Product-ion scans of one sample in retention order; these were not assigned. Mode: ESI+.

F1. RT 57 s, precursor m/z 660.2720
ProductMz & relative abundance \\
246.1350 & 100 \\
200.1272 & 20 \\
247.1388 & 17 \\
378.1772 & 14 \\
115.0387 & 12 \\
264.1427 & 11 \\
133.0503 & 11 \\
218.1387 & 9 \\
97.0295 & 8 \\
228.1239 & 6 \\
229.0732 & 5 \\
182.1193 & 5 \\
597.2617 & 4 \\
396.1857 & 4 \\
510.2201 & 4 \\
642.2716 & 4 \\
211.0573 & 3 \\

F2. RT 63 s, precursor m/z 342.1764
ProductMz & relative abundance \\
329.1938 & 100 \\
127.0871 & 60 \\
278.1470 & 54 \\
110.0716 & 37 \\
272.1725 & 33 \\
84.0792 & 32 \\
155.0824 & 29 \\
227.1095 & 29 \\
199.1063 & 27 \\
256.1622 & 25 \\
157.0932 & 23 \\
86.0947 & 23 \\
129.1051 & 21 \\
284.1227 & 20 \\
175.1178 & 19 \\
325.1284 & 17 \\
128.1056 & 17 \\
140.0758 & 17 \\
279.1162 & 16 \\
276.1530 & 15 \\
184.1494 & 15 \\
212.1062 & 15 \\
169.1014 & 14 \\
135.0098 & 14 \\
178.0457 & 14 \\
195.0434 & 14 \\
334.1650 & 14 \\
137.0764 & 13 \\
225.0161 & 13 \\
299.0058 & 13 \\
202.8920 & 13 \\
269.1437 & 13 \\
321.0706 & 13 \\
130.0478 & 13 \\
113.0741 & 12 \\
123.0446 & 12 \\

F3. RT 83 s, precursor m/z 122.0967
ProductMz & relative abundance \\
105.0703 & 100 \\
79.0543 & 59 \\
103.0538 & 54 \\
77.0390 & 45 \\
95.0488 & 18 \\
104.0618 & 4 \\
80.0524 & 4 \\
111.0297 & 4 \\
96.9926 & 3 \\
106.0751 & 3 \\
106.8908 & 3 \\
78.9846 & 3 \\

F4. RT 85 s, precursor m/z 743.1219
ProductMz & relative abundance \\
622.0295 & 100 \\
122.0957 & 21 \\
105.0688 & 20 \\
623.0297 & 13 \\
123.1009 & 10 \\
332.1008 & 8 \\
248.1132 & 8 \\
415.0089 & 7 \\
650.1815 & 7 \\
468.1862 & 7 \\
577.0836 & 7 \\
562.7007 & 6 \\
276.1131 & 6 \\
624.0245 & 6 \\
106.0740 & 6 \\
519.7838 & 5 \\
380.0530 & 5 \\
530.9177 & 5 \\
129.1038 & 5 \\
335.0641 & 5 \\
392.9561 & 5 \\
539.1129 & 5 \\
441.5234 & 5 \\
458.9950 & 5 \\
431.1351 & 5 \\
482.5410 & 4 \\
133.0504 & 4 \\
513.1743 & 4 \\
598.0756 & 4 \\
169.0652 & 4 \\
492.5677 & 4 \\
571.2219 & 4 \\
186.1146 & 4 \\
545.2437 & 4 \\
183.1146 & 4 \\
309.0611 & 4 \\

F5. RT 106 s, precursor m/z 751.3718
ProductMz & relative abundance \\
751.3783 & 100 \\
302.1861 & 15 \\
323.0965 & 15 \\
535.4280 & 15 \\
450.1929 & 13 \\
622.0250 & 13 \\
297.1601 & 13 \\
547.0416 & 13 \\
244.1667 & 12 \\
502.1703 & 12 \\
283.1075 & 11 \\
437.9826 & 11 \\
543.1944 & 11 \\
155.0685 & 10 \\
226.0756 & 10 \\
380.1671 & 10 \\
538.6991 & 10 \\
301.1927 & 10 \\
540.0732 & 10 \\
656.2977 & 10 \\
747.9437 & 10 \\
554.0972 & 9 \\
515.9977 & 9 \\
199.0879 & 9 \\
344.1811 & 9 \\
679.6558 & 9 \\
502.2000 & 9 \\
127.0827 & 8 \\
355.1028 & 8 \\
534.7725 & 8 \\
381.1578 & 8 \\
435.2208 & 8 \\
658.5293 & 8 \\
712.0404 & 8 \\
346.0622 & 8 \\
452.1714 & 8 \\

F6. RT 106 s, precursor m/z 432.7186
ProductMz & relative abundance \\
280.1188 & 100 \\
234.1117 & 40 \\
281.1198 & 15 \\
412.1581 & 15 \\
262.1062 & 15 \\
217.1184 & 13 \\
144.0798 & 12 \\
171.0753 & 12 \\
216.1012 & 11 \\
201.1221 & 9 \\
371.1646 & 9 \\
128.0712 & 9 \\
155.0824 & 9 \\
187.1059 & 8 \\
189.0881 & 7 \\
235.1215 & 7 \\
386.2189 & 7 \\
129.1028 & 6 \\
288.1244 & 6 \\
244.0991 & 6 \\
162.0930 & 6 \\
166.0860 & 6 \\
379.4487 & 6 \\
132.0532 & 5 \\
153.0694 & 5 \\
219.1891 & 5 \\
264.1025 & 5 \\
224.2116 & 5 \\
265.0862 & 5 \\
180.0769 & 5 \\
284.1269 & 5 \\
178.0911 & 5 \\
284.9779 & 5 \\
354.1203 & 5 \\
410.7749 & 5 \\
168.0707 & 5 \\

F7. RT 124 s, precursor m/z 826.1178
ProductMz & relative abundance \\
622.0292 & 100 \\
188.0704 & 26 \\
205.0959 & 15 \\
623.0337 & 12 \\
624.0338 & 5 \\
146.0613 & 4 \\
540.0036 & 3 \\
189.0730 & 3 \\

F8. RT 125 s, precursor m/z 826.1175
ProductMz & relative abundance \\
622.0295 & 100 \\
188.0711 & 30 \\
205.0966 & 17 \\
623.0335 & 11 \\
189.0735 & 9 \\
540.0038 & 4 \\
624.0411 & 3 \\

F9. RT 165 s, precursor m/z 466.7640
ProductMz & relative abundance \\
116.0695 & 100 \\
110.0713 & 55 \\
86.0958 & 39 \\
230.1151 & 23 \\
212.1038 & 18 \\
240.1014 & 15 \\
120.0803 & 14 \\
338.1388 & 13 \\
408.1819 & 13 \\
455.2405 & 13 \\
167.0816 & 13 \\
248.0929 & 13 \\
287.1776 & 12 \\
222.0892 & 11 \\
223.1549 & 11 \\
225.1056 & 11 \\
445.2511 & 11 \\
211.1102 & 11 \\
376.1832 & 10 \\
159.0984 & 10 \\
216.1328 & 10 \\
431.2038 & 10 \\
166.0828 & 9 \\
205.0994 & 9 \\
314.0814 & 9 \\
253.0842 & 9 \\
299.0663 & 9 \\
415.1595 & 9 \\
224.1333 & 9 \\
430.2676 & 9 \\
437.1480 & 9 \\
454.1778 & 9 \\
335.1471 & 9 \\
123.0789 & 8 \\
335.1708 & 8 \\
255.0383 & 8 \\

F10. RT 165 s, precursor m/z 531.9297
ProductMz & relative abundance \\
136.0779 & 100 \\
181.0975 & 43 \\
119.0472 & 24 \\
169.1329 & 23 \\
358.2050 & 22 \\
137.0792 & 17 \\
213.1255 & 16 \\
451.2267 & 16 \\
455.2172 & 15 \\
86.0968 & 14 \\
258.1153 & 14 \\
147.0444 & 12 \\
508.2707 & 12 \\
244.0953 & 12 \\
170.1312 & 11 \\
478.2425 & 11 \\
228.1602 & 11 \\
245.1284 & 11 \\
384.2339 & 11 \\
156.0825 & 10 \\
487.2442 & 10 \\
392.1305 & 10 \\
467.2545 & 9 \\
469.2760 & 9 \\
411.7010 & 9 \\
432.7028 & 9 \\
520.9266 & 9 \\
355.1740 & 9 \\
155.0809 & 9 \\
456.2428 & 9 \\
275.1042 & 9 \\
401.1816 & 9 \\
531.9312 & 9 \\
263.1435 & 8 \\
345.6848 & 8 \\
83.0623 & 8 \\

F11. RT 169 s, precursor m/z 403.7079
ProductMz & relative abundance \\
120.0809 & 100 \\
245.1160 & 81 \\
217.1336 & 49 \\
247.1443 & 39 \\
219.1494 & 36 \\
169.0982 & 32 \\
318.1819 & 16 \\
246.1201 & 11 \\
227.1074 & 10 \\
316.1624 & 9 \\
220.1553 & 8 \\
248.1486 & 8 \\
141.1014 & 8 \\
148.0601 & 8 \\
121.0842 & 7 \\
218.1360 & 7 \\
181.0987 & 7 \\
288.1712 & 7 \\
321.1959 & 6 \\
296.1610 & 6 \\
116.0678 & 5 \\
130.0512 & 4 \\
247.1141 & 4 \\
401.1677 & 4 \\
86.0947 & 4 \\
132.1011 & 4 \\
194.1231 & 4 \\
388.2461 & 4 \\
130.0926 & 4 \\
170.1039 & 3 \\
319.0832 & 3 \\
301.1691 & 3 \\
289.1700 & 3 \\
344.1960 & 3 \\
349.1826 & 3 \\
319.1841 & 3 \\

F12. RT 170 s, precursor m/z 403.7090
ProductMz & relative abundance \\
245.1144 & 100 \\
120.0817 & 91 \\
219.1503 & 66 \\
169.0973 & 31 \\
217.1338 & 23 \\
247.1448 & 21 \\
318.1792 & 17 \\
181.1003 & 15 \\
246.1173 & 15 \\
248.1459 & 11 \\
401.1657 & 10 \\
121.0809 & 9 \\
141.1024 & 8 \\
194.1257 & 8 \\
130.0519 & 7 \\
220.1501 & 7 \\
148.0628 & 6 \\
227.0971 & 5 \\
166.0531 & 5 \\
316.1562 & 5 \\
128.9921 & 5 \\
402.1626 & 5 \\
265.0946 & 5 \\
222.1340 & 4 \\
119.0469 & 4 \\
155.0916 & 4 \\
199.1093 & 4 \\
129.0888 & 4 \\
174.1533 & 4 \\
290.0360 & 4 \\
364.1979 & 4 \\
396.0912 & 4 \\
79.0534 & 4 \\
245.0684 & 4 \\
319.1126 & 4 \\
367.2044 & 4 \\

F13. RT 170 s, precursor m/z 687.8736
ProductMz & relative abundance \\
258.1086 & 100 \\
678.8684 & 97 \\
322.1855 & 53 \\
687.8779 & 44 \\
679.3718 & 42 \\
662.4001 & 37 \\
120.0825 & 36 \\
633.1725 & 34 \\
230.1164 & 31 \\
357.1767 & 29 \\
340.1516 & 27 \\
680.3674 & 27 \\
303.0863 & 21 \\
656.1630 & 20 \\
657.3173 & 20 \\
187.1096 & 20 \\
473.2348 & 19 \\
667.1466 & 19 \\
242.0919 & 18 \\
227.1032 & 17 \\
86.0960 & 17 \\
503.0905 & 17 \\
649.1555 & 17 \\
169.1332 & 16 \\
470.2562 & 16 \\
679.8585 & 16 \\
259.1108 & 16 \\
310.1340 & 16 \\
358.1854 & 15 \\
425.2364 & 15 \\
116.0750 & 15 \\
648.3223 & 15 \\
339.1645 & 15 \\
397.2048 & 15 \\
491.2499 & 15 \\
189.0887 & 15 \\

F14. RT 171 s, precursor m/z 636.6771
ProductMz & relative abundance \\
633.1795 & 100 \\
634.1827 & 62 \\
436.2310 & 25 \\
331.1006 & 10 \\
395.6960 & 9 \\
86.0976 & 6 \\
226.1207 & 5 \\
435.2705 & 5 \\
355.1631 & 5 \\
437.2354 & 5 \\
266.1234 & 4 \\
102.0546 & 4 \\
396.2036 & 4 \\
110.0737 & 4 \\
338.1375 & 4 \\
548.3643 & 4 \\
258.1117 & 4 \\
408.2307 & 3 \\
445.2304 & 3 \\
331.1695 & 3 \\
115.0882 & 3 \\
325.0665 & 3 \\

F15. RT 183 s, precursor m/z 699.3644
ProductMz & relative abundance \\
699.3663 & 100 \\
579.8255 & 8 \\
197.1298 & 7 \\
437.2027 & 5 \\
409.1958 & 5 \\
650.8534 & 4 \\
651.8397 & 4 \\
336.1208 & 3 \\
120.0813 & 3 \\
470.2589 & 3 \\
338.1283 & 3 \\
169.1340 & 3 \\
312.1482 & 3 \\
472.2324 & 3 \\
579.3168 & 3 \\
496.7532 & 3 \\
550.2809 & 3 \\
483.7816 & 3 \\
564.3445 & 3 \\
644.0320 & 3 \\
339.1833 & 3 \\
405.2454 & 3 \\
406.2098 & 3 \\
235.1606 & 3 \\
326.2131 & 2 \\
435.1816 & 2 \\
300.1999 & 2 \\
541.2877 & 2 \\
630.2986 & 2 \\
570.8031 & 2 \\
234.0890 & 2 \\
407.1937 & 2 \\
185.1036 & 2 \\
516.6574 & 2 \\
603.7873 & 2 \\
627.3266 & 2 \\

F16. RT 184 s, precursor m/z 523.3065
ProductMz & relative abundance \\
229.1556 & 100 \\
494.2346 & 24 \\
110.0708 & 23 \\
466.2409 & 19 \\
183.1487 & 14 \\
495.2409 & 11 \\
102.0541 & 10 \\
230.1524 & 9 \\
476.2273 & 9 \\
251.1492 & 8 \\
347.1922 & 6 \\
244.0973 & 5 \\
223.1553 & 5 \\
448.2201 & 5 \\
449.2387 & 5 \\
331.2198 & 5 \\
234.1245 & 5 \\
450.2140 & 5 \\
279.1384 & 4 \\
288.1002 & 4 \\
393.1843 & 4 \\
245.0910 & 4 \\
364.2231 & 4 \\
458.2632 & 4 \\
119.0508 & 4 \\
461.5337 & 4 \\
433.3012 & 3 \\
506.2633 & 3 \\
86.0978 & 3 \\
216.1050 & 3 \\
337.1914 & 3 \\
354.1484 & 3 \\
360.0829 & 3 \\
435.8891 & 3 \\
184.1472 & 3 \\
330.1614 & 3 \\

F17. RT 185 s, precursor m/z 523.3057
ProductMz & relative abundance \\
229.1558 & 100 \\
110.0712 & 32 \\
494.2348 & 27 \\
477.2258 & 18 \\
466.2422 & 17 \\
86.0950 & 15 \\
476.2274 & 14 \\
230.1556 & 13 \\
251.1563 & 11 \\
244.0844 & 11 \\
467.2488 & 9 \\
141.1051 & 8 \\
489.2885 & 8 \\
478.2764 & 8 \\
356.1396 & 7 \\
365.1952 & 7 \\
450.2095 & 7 \\
461.2938 & 7 \\
219.1256 & 7 \\
228.0937 & 7 \\
81.0464 & 6 \\
138.0934 & 6 \\
129.0698 & 6 \\
252.1720 & 6 \\
275.1913 & 6 \\
495.2216 & 6 \\
255.0172 & 6 \\
336.1281 & 6 \\
390.9945 & 6 \\
223.1495 & 6 \\
304.9684 & 6 \\
520.2576 & 6 \\
429.0078 & 6 \\
447.4502 & 6 \\
193.0877 & 6 \\
437.1278 & 6 \\

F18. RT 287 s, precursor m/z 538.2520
ProductMz & relative abundance \\
538.2476 & 100 \\
520.2451 & 52 \\
502.2307 & 17 \\
503.2426 & 14 \\
522.2466 & 14 \\
99.9843 & 13 \\
90.9791 & 12 \\
250.9218 & 11 \\
276.9908 & 11 \\
307.9901 & 11 \\
442.0071 & 10 \\
185.0872 & 10 \\
200.9602 & 10 \\
347.0937 & 10 \\
164.9297 & 9 \\
334.8970 & 8 \\
368.8110 & 8 \\
409.0342 & 8 \\
380.8672 & 8 \\
173.0915 & 8 \\
184.0755 & 8 \\
234.8744 & 8 \\
255.0928 & 8 \\
299.8850 & 8 \\
350.1930 & 8 \\
524.2437 & 8 \\
504.2400 & 7 \\
212.2417 & 6 \\
437.2120 & 6 \\
521.2580 & 6 \\
383.0831 & 6 \\
364.8032 & 5 \\
460.8839 & 5 \\

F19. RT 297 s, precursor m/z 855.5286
ProductMz & relative abundance \\
855.5331 & 100 \\
465.2528 & 66 \\
447.2478 & 28 \\
431.2764 & 19 \\
466.2675 & 15 \\
453.2682 & 14 \\
483.2585 & 14 \\
521.2452 & 11 \\
484.2616 & 10 \\
355.2641 & 8 \\
326.1603 & 7 \\
110.0701 & 6 \\
484.2946 & 6 \\
702.0870 & 6 \\
86.0973 & 6 \\
242.9436 & 6 \\
448.2641 & 6 \\
531.7781 & 6 \\
468.2661 & 6 \\
354.1865 & 6 \\
481.7475 & 6 \\
756.4192 & 6 \\
229.1182 & 6 \\
261.1237 & 6 \\
416.2031 & 6 \\
597.1409 & 6 \\
752.8827 & 6 \\
753.4593 & 6 \\
156.0653 & 6 \\
489.2354 & 6 \\
345.1489 & 5 \\
441.2213 & 5 \\
141.1120 & 5 \\
197.1279 & 5 \\
263.1095 & 5 \\
414.3065 & 5 \\

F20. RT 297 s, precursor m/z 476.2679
ProductMz & relative abundance \\
355.2632 & 100 \\
465.2524 & 54 \\
447.2420 & 46 \\
356.2654 & 27 \\
448.2498 & 26 \\
432.2817 & 18 \\
373.2742 & 16 \\
466.2587 & 16 \\
473.3092 & 13 \\
147.1112 & 13 \\
437.2545 & 12 \\
429.2296 & 12 \\
433.2860 & 11 \\
458.8357 & 9 \\
319.2398 & 9 \\
213.1736 & 8 \\
419.7656 & 8 \\
263.1690 & 7 \\
276.1147 & 7 \\
355.2097 & 7 \\
403.1389 & 7 \\
419.2120 & 7 \\
201.1565 & 6 \\
450.2794 & 6 \\
151.1118 & 6 \\
318.1939 & 6 \\
431.2597 & 6 \\
132.9879 & 6 \\
245.1556 & 6 \\
261.1731 & 6 \\
428.7687 & 6 \\
197.1231 & 5 \\
171.1168 & 5 \\
344.9461 & 5 \\
451.2440 & 5 \\
444.1574 & 5 \\

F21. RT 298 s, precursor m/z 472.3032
ProductMz & relative abundance \\
431.2760 & 100 \\
472.2995 & 86 \\
355.2667 & 44 \\
432.2820 & 41 \\
449.2875 & 22 \\
356.2609 & 18 \\
465.2581 & 15 \\
453.2570 & 14 \\
295.0963 & 14 \\
91.0526 & 12 \\
141.9733 & 11 \\
312.1456 & 11 \\
90.9771 & 11 \\
119.0833 & 11 \\
407.0492 & 11 \\
415.2553 & 10 \\
429.2466 & 10 \\
273.1824 & 9 \\
309.1445 & 9 \\
437.2933 & 9 \\
328.1530 & 9 \\
261.1788 & 8 \\
311.0425 & 8 \\
456.2442 & 8 \\
259.1695 & 8 \\
319.2394 & 8 \\
385.0719 & 8 \\
455.1764 & 8 \\
164.9287 & 8 \\
208.1405 & 8 \\
197.1308 & 7 \\
283.1221 & 7 \\
143.0852 & 7 \\
255.0899 & 7 \\
449.2410 & 7 \\
464.2052 & 7 \\

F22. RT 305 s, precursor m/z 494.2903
ProductMz & relative abundance \\
494.2847 & 100 \\
465.2473 & 20 \\
164.9192 & 15 \\
423.8440 & 13 \\
447.2544 & 13 \\
92.0569 & 12 \\
96.0466 & 12 \\
389.2136 & 11 \\
413.2398 & 11 \\
184.9764 & 10 \\
486.7321 & 10 \\
262.9264 & 9 \\
282.1434 & 9 \\
333.1038 & 9 \\
175.0367 & 9 \\
325.0124 & 9 \\
100.9422 & 8 \\
275.0129 & 8 \\
357.2740 & 8 \\
342.8975 & 7 \\
136.0068 & 7 \\
321.0780 & 7 \\
453.2624 & 7 \\
90.9748 & 7 \\
331.2164 & 6 \\
376.9341 & 6 \\
486.2747 & 5 \\

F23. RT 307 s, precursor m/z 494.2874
ProductMz & relative abundance \\
494.2864 & 100 \\
447.2390 & 23 \\
341.9884 & 13 \\
299.1332 & 12 \\
474.2683 & 12 \\
128.9630 & 12 \\
429.2402 & 12 \\
450.8744 & 11 \\
389.0993 & 11 \\
289.1751 & 11 \\
342.9439 & 10 \\
455.1350 & 10 \\
147.0323 & 9 \\
220.9324 & 9 \\
178.1048 & 8 \\
488.2648 & 8 \\
258.8679 & 7 \\
338.0828 & 7 \\
453.2174 & 7 \\
197.1245 & 7 \\
475.3773 & 7 \\
272.9727 & 7 \\
278.1017 & 7 \\
392.9918 & 6 \\
192.9412 & 6 \\
208.8245 & 5 \\
453.2602 & 5 \\
478.1834 & 5 \\
175.0349 & 5 \\
399.2375 & 5 \\

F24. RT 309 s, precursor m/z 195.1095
ProductMz & relative abundance \\
135.0444 & 100 \\
107.0486 & 55 \\
84.9586 & 12 \\
95.0503 & 12 \\
172.9562 & 9 \\
169.0029 & 9 \\
166.0444 & 9 \\
136.0527 & 7 \\
156.9613 & 7 \\
136.9323 & 7 \\
147.0542 & 7 \\
108.0496 & 6 \\
116.9951 & 6 \\
141.0645 & 6 \\
166.1102 & 6 \\
176.9225 & 6 \\
118.9210 & 5 \\
182.9076 & 5 \\
155.9386 & 5 \\

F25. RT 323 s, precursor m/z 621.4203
ProductMz & relative abundance \\
540.0076 & 100 \\
477.9911 & 23 \\
558.0151 & 20 \\
331.9555 & 18 \\
475.9911 & 17 \\
413.9768 & 14 \\
393.9712 & 13 \\
621.4146 & 13 \\
455.9861 & 11 \\
351.9549 & 10 \\
415.9756 & 10 \\
333.9514 & 7 \\
541.0062 & 6 \\
602.0300 & 6 \\
457.9857 & 5 \\
245.9386 & 5 \\
99.9897 & 5 \\
291.9427 & 4 \\
395.9675 & 4 \\
311.9489 & 4 \\
373.9612 & 4 \\
458.9857 & 4 \\
287.9490 & 4 \\
356.9515 & 4 \\
478.9769 & 4 \\
542.0120 & 4 \\
559.0229 & 3 \\
288.9417 & 3 \\
329.9606 & 3 \\
312.0003 & 3 \\
350.8264 & 3 \\
472.8513 & 3 \\
539.9269 & 3 \\
394.9620 & 3 \\
128.9548 & 3 \\
456.9895 & 3 \\

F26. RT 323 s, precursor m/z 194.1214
ProductMz & relative abundance \\
135.0442 & 100 \\
107.0495 & 56 \\
83.9318 & 8 \\
192.0974 & 7 \\
157.0645 & 6 \\
76.9287 & 5 \\
136.0490 & 5 \\
79.0538 & 5 \\
120.0822 & 5 \\
84.9615 & 4 \\
121.0964 & 4 \\
107.9577 & 4 \\
91.0538 & 4 \\

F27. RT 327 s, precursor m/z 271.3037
ProductMz & relative abundance \\
186.2228 & 100 \\
102.1272 & 14 \\
187.2230 & 11 \\
184.2054 & 7 \\
265.0404 & 3 \\

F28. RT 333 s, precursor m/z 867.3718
ProductMz & relative abundance \\
453.1667 & 100 \\
454.1749 & 19 \\
455.1711 & 12 \\
262.9198 & 4 \\
437.1927 & 3 \\
158.9654 & 3 \\

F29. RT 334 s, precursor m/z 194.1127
ProductMz & relative abundance \\
135.0448 & 100 \\
107.0505 & 46 \\
136.0479 & 23 \\
190.9731 & 13 \\
177.0454 & 12 \\
98.0572 & 8 \\
167.0661 & 8 \\
172.9778 & 8 \\
134.9669 & 7 \\
95.0483 & 5 \\
77.0393 & 5 \\

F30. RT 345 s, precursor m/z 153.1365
ProductMz & relative abundance \\
153.1383 & 100 \\
125.1052 & 16 \\
108.0820 & 15 \\
84.9588 & 12 \\
99.0392 & 11 \\
98.0829 & 9 \\
110.9727 & 8 \\

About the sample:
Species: Prevotella histicola
Instrument: maXis
Time: 72 h anaerobic incubation
Material: bacterial culture
Strain: Prevotella histicola F0411
Medium: fecal culture medium with bile salts
Method: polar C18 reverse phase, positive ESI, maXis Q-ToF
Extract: methanol
Title: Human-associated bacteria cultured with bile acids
